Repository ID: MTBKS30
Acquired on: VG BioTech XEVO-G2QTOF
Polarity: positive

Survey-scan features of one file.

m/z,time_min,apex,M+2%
693.195,2.89,7.9e2,-
516.122,2.89,7.4e2,-
726.221,2.89,7.0e2,-
174.089,2.89,3.9e2,-
712.197,2.89,4.2e2,-
747.152,2.90,6.2e2,-
224.130,2.90,4.1e2,-
190.087,2.90,4.1e2,-
402.571,2.90,3.8e2,-
499.129,2.90,3.8e2,-
724.187,2.90,3.4e2,-
1415.369,2.90,3.9e2,-
339.051,2.91,3.7e2,-
711.190,2.91,5.7e2,-
594.251,2.91,4.4e2,-
296.062,2.91,3.7e2,-
1418.368,2.91,3.6e2,-
658.145,2.91,3.5e2,-
355.108,2.91,6.2e2,-
708.173,2.91,8.1e2,-
169.978,2.91,3.8e2,-
661.172,2.91,3.2e2,-
205.098,2.91,3.2e2,-
711.213,2.91,4.3e2,-
182.985,2.91,3.3e2,-
723.179,2.91,5.3e2,-
531.112,2.92,3.8e2,-
517.130,2.93,6.3e2,-
705.152,2.93,4.5e2,-
165.091,2.93,3.4e2,-
517.137,2.93,8.5e2,-
692.187,2.94,7.3e2,-
186.956,2.94,3.5e2,-
774.208,2.94,5.1e2,-
466.109,2.95,4.6e2,-
305.064,2.95,3.6e2,-
707.200,2.95,5.1e2,-
356.104,2.95,4.2e2,-
517.149,2.95,4.0e2,-
515.127,2.95,6.8e2,-
177.058,2.95,3.9e2,-
337.092,2.96,5.4e2,-
629.153,2.96,4.6e2,-
658.158,2.96,3.4e2,-
186.955,2.96,3.4e2,-
393.057,2.96,3.6e2,-
181.050,2.96,7.9e2,-
517.129,2.96,5.4e2,-
135.045,2.96,3.4e2,-
353.085,2.97,7.6e2,-
387.156,2.97,9.5e2,-
596.173,2.97,4.0e2,-
370.087,2.97,4.0e2,-
614.190,2.97,3.4e2,-
705.176,2.97,5.0e2,-
179.034,2.97,3.9e2,-
353.091,2.98,5.8e2,-
577.151,2.98,5.4e2,-
265.159,2.98,3.9e2,-
128.952,2.98,3.7e2,-
596.178,2.99,5.0e2,-
660.185,2.99,5.6e2,-
341.137,2.99,5.3e2,-
295.061,2.99,4.0e2,-
353.080,2.99,4.8e2,-
354.099,2.99,4.2e2,-
180.102,2.99,4.1e2,-
710.195,2.99,8.2e2,-
594.256,2.99,5.6e2,-
614.182,2.99,4.8e2,-
517.135,2.99,3.7e2,-
235.073,2.99,8.1e2,-
110.020,2.99,5.1e2,-
515.111,3.00,4.6e2,-
186.956,3.00,3.9e2,-
658.168,3.00,3.9e2,-
347.132,3.00,4.4e2,-
660.175,3.01,5.9e2,-
595.151,3.01,5.4e2,-
169.976,3.01,3.7e2,-
710.208,3.01,6.8e2,-
130.159,3.01,5.8e2,-
365.137,3.01,3.9e2,-
692.190,3.01,4.7e2,-
613.193,3.02,4.6e2,-
660.152,3.02,3.3e2,-
128.950,3.02,4.5e2,-
515.118,3.03,4.1e2,-
447.115,3.03,3.4e2,-
347.130,3.03,5.1e2,-
265.154,3.03,3.8e2,-
261.126,3.03,5.4e2,-
130.970,3.03,4.1e2,-
660.171,3.03,3.6e2,-
627.158,3.03,3.5e2,-
238.056,3.04,3.3e2,-
145.064,3.04,5.8e2,-
377.081,3.04,3.9e2,-
461.227,3.04,3.6e2,-
762.111,3.05,7.2e2,-
